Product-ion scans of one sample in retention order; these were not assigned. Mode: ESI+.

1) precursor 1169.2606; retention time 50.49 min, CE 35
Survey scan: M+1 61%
1151.6333 92
1150.3644 78
1003.3510 29
861.4590 58
593.6257 100

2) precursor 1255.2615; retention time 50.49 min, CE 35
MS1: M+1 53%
1139.5273 64
1125.3707 61
1124.0303 35
1080.1091 67
1076.2073 45
818.3024 64
735.7418 100

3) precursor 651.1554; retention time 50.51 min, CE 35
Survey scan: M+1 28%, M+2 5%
565.1331 5
519.0314 57
475.0706 3
433.1324 5
271.0997 100

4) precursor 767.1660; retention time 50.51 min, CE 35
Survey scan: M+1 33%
749.2187 4
723.1658 3
681.0850 21
549.1113 59
519.1104 4
505.1835 3
463.0539 6
301.0908 100
286.1417 3
258.1522 5

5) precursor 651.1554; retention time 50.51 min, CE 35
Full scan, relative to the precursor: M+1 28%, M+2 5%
566.1624 7
564.9900 4
520.0729 57
519.1182 39
476.2070 3
434.0816 4
433.0977 3
272.0882 62
271.0544 100

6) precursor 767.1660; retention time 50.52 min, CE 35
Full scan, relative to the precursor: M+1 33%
750.1730 8
723.9976 6
682.2474 28
681.3026 9
550.1432 78
549.1844 38
520.2783 8
519.1647 4
506.0834 5
464.1970 5
463.2124 5
302.1255 95
301.0759 100
287.1920 5
286.0842 5
259.1406 4
258.0970 10

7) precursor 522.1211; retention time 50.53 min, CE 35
504.1934 5
478.1497 8
436.1464 42
435.0626 12
434.1061 10
274.2069 56
273.1021 70
272.0425 100
271.0833 54

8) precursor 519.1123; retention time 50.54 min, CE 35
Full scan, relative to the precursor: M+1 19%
475.1147 3
433.0434 23
271.0594 100

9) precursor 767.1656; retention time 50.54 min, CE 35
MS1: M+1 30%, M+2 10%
749.1568 4
723.1240 3
681.2059 18
549.0596 57
519.0963 5
463.1449 4
301.1031 100
258.1346 4

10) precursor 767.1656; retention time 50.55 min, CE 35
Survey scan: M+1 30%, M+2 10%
750.1401 8
724.1058 5
682.1613 24
681.2684 6
636.0373 4
550.1079 67
549.0959 28
520.2629 5
519.2347 4
506.1232 4
464.1787 7
463.0881 3
302.2038 75
301.1447 100
287.1829 6
286.0199 4
259.0487 4
258.1461 7

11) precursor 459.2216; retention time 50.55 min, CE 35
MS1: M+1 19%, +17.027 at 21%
441.2122 34
431.2918 27
423.3352 18
418.1205 13
417.0001 10
397.1639 12
393.7675 8
373.2513 10
355.1662 28
325.3770 44
308.9943 10
295.3529 9
266.9260 28
263.0009 11
211.0701 100
205.0315 12
175.0831 11
173.1182 21

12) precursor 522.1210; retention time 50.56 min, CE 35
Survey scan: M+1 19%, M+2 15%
504.0256 8
478.1918 8
436.1614 38
435.3101 18
434.0677 11
274.1088 67
273.0305 68
272.0726 100
271.1241 61

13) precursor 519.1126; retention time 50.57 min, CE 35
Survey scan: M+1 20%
475.1136 4
433.0573 22
271.0148 100

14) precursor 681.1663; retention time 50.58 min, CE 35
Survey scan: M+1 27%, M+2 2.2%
595.0251 6
549.0596 49
505.0363 3
463.0279 6
301.0252 100
286.1630 9

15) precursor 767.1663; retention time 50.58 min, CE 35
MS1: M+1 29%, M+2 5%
749.9472 9
724.0837 8
682.1680 29
681.2458 7
636.0261 7
550.1258 78
549.0610 31
532.1889 4
520.1803 8
506.1161 3
464.0292 5
463.1618 4
302.1217 98
301.0792 100
287.1200 5
286.0621 4
258.0925 9
229.0947 4

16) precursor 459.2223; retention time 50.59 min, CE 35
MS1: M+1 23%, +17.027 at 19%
441.2794 100
432.3473 23
428.0014 15
427.2039 43
423.2946 83
417.0202 54
415.4693 45
413.2923 36
399.3243 47
397.3708 26
374.2447 13
369.1359 21
335.1425 21
325.0162 22
309.1884 52
211.1094 99
175.1044 17
149.1521 18

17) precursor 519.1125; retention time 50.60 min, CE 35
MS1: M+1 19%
475.1231 4
433.0378 23
271.0680 100

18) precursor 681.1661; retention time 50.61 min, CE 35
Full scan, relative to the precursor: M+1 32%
595.0276 6
549.0865 47
463.0666 4
301.1090 100
286.1139 8

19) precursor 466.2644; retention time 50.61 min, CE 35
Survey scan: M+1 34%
457.2109 18
448.8292 100
447.9486 91
445.3800 17
430.4987 32
420.4235 19
405.3001 17
362.3071 31
316.9904 58
316.3111 29
294.9332 96
290.1248 22
277.0421 14
272.1556 19
258.9120 42
218.2309 15
200.0364 14
137.1274 41

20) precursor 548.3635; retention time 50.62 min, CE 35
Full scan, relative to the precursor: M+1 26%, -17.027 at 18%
531.2413 100
530.3983 86
455.0131 6
429.1385 19
410.6735 5
385.2382 5
366.9463 8
322.8203 16
309.2570 18
278.6972 17
265.1144 9
234.9759 17
190.8459 25
176.9910 6

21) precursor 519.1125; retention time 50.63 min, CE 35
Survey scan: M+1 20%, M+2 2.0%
503.1483 8
477.1688 8
435.1584 47
434.2153 11
433.0314 7
273.0533 95
272.1041 72
271.0974 100

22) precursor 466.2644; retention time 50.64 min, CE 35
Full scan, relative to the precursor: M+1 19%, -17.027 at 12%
456.7294 6
449.1652 24
448.2858 77
438.2673 4
431.1772 7
406.2599 6
403.3385 5
385.2953 4
316.8185 29
294.8669 100
272.1766 4
259.2237 6
227.0154 3
217.8239 8
200.2482 3
174.9024 5
160.9929 4
136.9802 12

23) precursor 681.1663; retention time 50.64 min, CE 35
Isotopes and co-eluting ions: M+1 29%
595.0528 6
549.0885 47
505.1578 3
463.1052 5
301.0890 100
286.1167 9

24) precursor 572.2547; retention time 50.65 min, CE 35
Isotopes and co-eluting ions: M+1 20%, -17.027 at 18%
553.2460 3
424.8971 75
423.7953 7
406.8932 100
405.8083 7
396.1686 5
388.8926 60
371.0389 6
360.9539 33
360.2911 11
343.0156 20
320.9699 4
303.0931 15
285.1046 5
273.0616 8
260.9590 7
248.9132 42
230.9064 50

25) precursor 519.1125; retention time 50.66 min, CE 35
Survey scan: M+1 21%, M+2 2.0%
503.0364 8
477.1391 10
435.0736 42
434.1350 11
433.0851 8
273.0668 100
272.0873 74
271.0556 91

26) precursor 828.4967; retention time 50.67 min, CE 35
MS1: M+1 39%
810.3544 4
796.3715 3
793.1402 100
792.4291 17
750.4114 4
707.0831 6
675.2673 7
631.1404 3
587.0115 9
542.9787 8
499.0746 10
455.0419 11
411.1255 13
366.9919 25
365.0963 4
322.9917 17
278.9822 23
235.0352 11

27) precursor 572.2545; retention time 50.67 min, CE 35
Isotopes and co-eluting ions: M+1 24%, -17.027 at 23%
424.8213 100
424.0383 15
407.1293 92
406.4401 45
396.0623 6
389.1043 67
371.1083 8
360.9891 46
360.3822 18
343.0167 34
320.7388 12
302.9549 24
285.1223 6
273.0071 8
260.9229 9
248.8213 56
230.8985 78
212.9796 10

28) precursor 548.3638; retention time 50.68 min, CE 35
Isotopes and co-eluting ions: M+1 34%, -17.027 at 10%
531.1920 100
530.4213 85
529.5820 8
495.1186 8
429.2396 23
410.9901 12
385.3107 7
367.1859 8
353.1580 6
322.9741 15
309.2942 26
301.0081 7
279.0158 26
265.0408 14
234.9830 23
220.9392 7
191.0820 20
176.9633 8

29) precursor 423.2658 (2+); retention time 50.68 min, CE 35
408.2103 45
405.2688 100
386.7384 25
381.4547 25
379.3568 20
367.0789 14
365.3512 14
363.2138 22
360.2917 27
349.4112 52
336.9888 32
319.1263 12
285.1821 20
282.6290 17
273.2001 19
261.2158 16
259.4082 13
159.1471 15

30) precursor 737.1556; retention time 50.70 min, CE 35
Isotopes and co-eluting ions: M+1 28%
651.0079 7
605.0662 100
561.1074 5
519.1096 32
271.0317 92

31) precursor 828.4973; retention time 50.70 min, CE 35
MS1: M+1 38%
810.4577 5
793.1844 100
792.4575 17
750.9514 4
749.0599 3
674.9485 7
630.9780 6
586.9117 8
543.0714 7
498.7155 7
455.0797 8
411.0654 15
366.9134 21
322.9115 21
309.1522 4
278.9825 18
235.0295 10

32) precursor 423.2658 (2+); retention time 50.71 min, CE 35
441.3136 12
409.1869 17
408.1762 27
406.5388 7
405.2387 100
395.2451 8
381.2339 8
379.2713 28
377.1953 14
375.4477 9
363.2662 11
361.5162 7
339.3411 11
337.1249 7
301.1179 8
261.2578 10
254.3594 19
211.3036 18

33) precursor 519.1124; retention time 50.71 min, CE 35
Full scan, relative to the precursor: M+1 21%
503.1175 6
477.1747 6
476.3365 3
435.1567 38
434.0610 15
433.0386 7
273.0992 95
272.0892 88
271.0746 100

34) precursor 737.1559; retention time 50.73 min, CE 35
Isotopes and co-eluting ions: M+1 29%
651.1678 7
605.1304 93
561.1055 5
519.0521 41
271.0861 100

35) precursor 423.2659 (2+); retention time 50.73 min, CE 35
648.3486 8
409.2214 15
408.2728 13
405.2506 100
395.4522 9
393.2075 13
387.5807 16
379.1539 21
365.0823 15
354.1998 7
334.9908 10
319.2354 10
315.2005 8
289.1982 10
260.8894 33
259.1609 16
213.0910 21
177.0303 7

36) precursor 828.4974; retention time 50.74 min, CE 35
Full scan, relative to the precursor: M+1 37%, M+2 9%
796.3909 4
793.0400 100
792.3772 16
751.1461 4
675.1984 13
663.0214 4
586.9980 7
542.7802 3
499.0065 9
454.9918 10
411.0652 17
367.0268 17
323.0263 18
278.9845 18
234.9334 7

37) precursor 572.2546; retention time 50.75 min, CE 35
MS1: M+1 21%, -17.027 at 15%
536.5817 6
424.6825 100
406.8253 91
406.0894 13
388.9021 66
361.0212 45
360.2240 12
343.0356 26
320.9557 8
303.0165 18
302.3745 5
284.9742 5
273.0510 5
260.9536 8
248.9717 40
248.1023 6
230.9831 64
212.9084 8

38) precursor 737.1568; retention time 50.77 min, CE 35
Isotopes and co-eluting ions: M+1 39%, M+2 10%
651.0963 8
605.0280 69
561.0363 4
519.0931 60
489.1487 3
433.0850 4
271.0356 100

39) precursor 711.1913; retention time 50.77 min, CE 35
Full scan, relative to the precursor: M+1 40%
693.1335 5
549.1019 10
433.0360 58
365.0883 4
320.9661 4
271.0781 100
261.1330 4

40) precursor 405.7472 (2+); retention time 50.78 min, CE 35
388.2334 32
387.2035 100
377.3698 21
361.3615 7
359.3487 9
355.1206 9
303.0267 18
301.1602 16
299.1401 10
289.2757 9
285.2336 7
272.3901 8
255.0154 7
253.0552 7
236.5617 24
205.3026 8
190.9255 13
186.1464 7

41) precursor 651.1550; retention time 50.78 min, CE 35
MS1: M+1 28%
635.2106 8
617.2495 3
609.3194 5
567.1813 7
566.5179 4
521.1191 94
520.0737 24
519.0776 16
477.1625 6
435.0926 5
405.2425 3
273.1550 58
272.0829 68
271.0478 100

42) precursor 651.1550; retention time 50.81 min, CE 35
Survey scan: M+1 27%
635.2713 9
609.2480 6
567.0891 9
521.1904 100
520.1288 29
519.1221 16
477.2739 5
467.1959 5
435.1339 5
434.1698 3
433.0085 4
273.1089 63
272.1187 72
271.0536 93

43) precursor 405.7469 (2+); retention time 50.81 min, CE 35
390.0005 20
388.5029 15
387.1788 100
384.3194 11
376.7237 18
375.3496 13
373.2980 18
359.6859 19
358.9590 17
349.3619 13
317.1576 23
303.1130 25
280.6713 15
278.7706 14
266.0998 20
245.4084 11
147.0567 13
142.0200 14

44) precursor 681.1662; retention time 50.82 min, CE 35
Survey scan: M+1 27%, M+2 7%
595.0355 6
550.0507 24
549.0685 44
463.0880 4
302.1720 29
301.1063 100
287.0905 3
286.0737 9

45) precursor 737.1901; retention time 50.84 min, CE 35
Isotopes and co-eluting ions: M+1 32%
652.0889 4
651.0611 4
606.0839 14
605.0884 12
520.1172 55
519.1170 86
490.1908 3
489.1612 5
434.1968 4
433.0150 7
272.1127 32
271.1312 100

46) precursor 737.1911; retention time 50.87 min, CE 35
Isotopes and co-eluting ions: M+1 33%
651.2348 6
605.1348 14
519.0677 100
489.2374 5
475.1455 3
433.0764 7
271.0853 98

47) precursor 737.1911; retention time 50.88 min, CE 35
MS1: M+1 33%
652.0626 3
651.1378 6
606.2031 6
605.0842 8
520.1866 37
519.1181 100
489.2238 6
475.1370 4
433.1340 7
272.1387 21
271.1003 93

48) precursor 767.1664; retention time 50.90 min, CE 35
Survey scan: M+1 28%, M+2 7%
681.0914 9
635.0651 47
549.1848 36
519.1464 3
301.0997 100
258.1650 5

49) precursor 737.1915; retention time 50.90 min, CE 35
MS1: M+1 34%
652.1188 4
651.0406 5
606.1882 5
605.1913 7
520.1036 52
519.1282 100
489.2287 6
475.1923 4
434.0923 4
433.0276 8
272.1292 31
271.0695 95

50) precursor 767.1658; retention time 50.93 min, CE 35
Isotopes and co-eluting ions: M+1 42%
681.1080 9
635.0787 56
591.0767 3
549.0317 30
519.0979 4
301.0916 100
286.0280 3
258.0956 5

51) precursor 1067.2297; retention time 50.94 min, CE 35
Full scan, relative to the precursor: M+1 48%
1037.9788 100
1023.3267 10
904.6884 24
891.5687 34
884.1414 24
795.5541 13
779.3824 22
672.7546 35
602.1752 55
529.3899 22
395.1122 24

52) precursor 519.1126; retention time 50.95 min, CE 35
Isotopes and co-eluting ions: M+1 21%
271.0586 100

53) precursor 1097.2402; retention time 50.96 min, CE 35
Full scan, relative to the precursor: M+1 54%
1079.6595 59
1053.4984 100
1035.4799 17
970.5020 10
963.3154 19
935.4652 47
921.3037 73
903.4860 42
889.1893 14
877.4431 72
872.5211 14
803.0192 14
765.8010 36
600.9711 20
592.3275 13
547.0345 37
311.1377 23

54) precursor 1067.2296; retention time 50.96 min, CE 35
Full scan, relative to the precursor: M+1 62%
1049.7007 40
1048.1841 13
1030.6289 22
1022.8052 44
1010.3770 36
988.7910 15
981.4271 13
918.5908 6
891.0867 100
863.2147 10
847.3069 36
773.3280 26
748.3675 31
725.1478 24
620.0258 17
592.4799 9
591.2086 7

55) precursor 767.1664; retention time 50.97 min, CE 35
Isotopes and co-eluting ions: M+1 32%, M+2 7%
681.0949 10
635.1161 69
590.9809 3
549.1310 27
433.1926 3
301.0689 100
258.1030 5

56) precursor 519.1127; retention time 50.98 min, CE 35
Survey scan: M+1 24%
271.0065 100

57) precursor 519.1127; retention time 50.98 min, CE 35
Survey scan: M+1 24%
434.0716 4
272.0836 100
271.0360 79

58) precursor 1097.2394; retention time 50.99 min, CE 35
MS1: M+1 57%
1078.9629 17
1053.4257 100
1011.6123 14
999.4037 13
934.0387 37
921.3375 58
916.5432 32
889.2906 13
849.1641 32
833.4200 19
803.4434 31
802.8119 14
758.5169 10
735.3846 10
705.2826 10
631.3702 21
441.0280 20
349.3359 12

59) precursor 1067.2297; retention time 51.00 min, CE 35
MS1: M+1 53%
1025.3811 24
1023.7893 51
981.0781 27
973.3182 29
917.6217 94
905.2787 97
891.4778 100
890.5470 34
846.8131 82
843.1567 42
829.8254 46
727.6240 65
655.2062 64
642.5256 23
557.2831 21
549.5721 74
515.1436 36

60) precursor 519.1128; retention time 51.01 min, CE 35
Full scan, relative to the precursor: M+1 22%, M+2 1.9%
271.0600 100

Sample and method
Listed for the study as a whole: Petroselinum crispum, blank sample
MS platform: LTQ-FT (Thermo Fisher Scientific)
Sample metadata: cultivar: Paramount; tissue: shoot; organism: Petroselinum crispum
Data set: LC-MS analysis of parsley
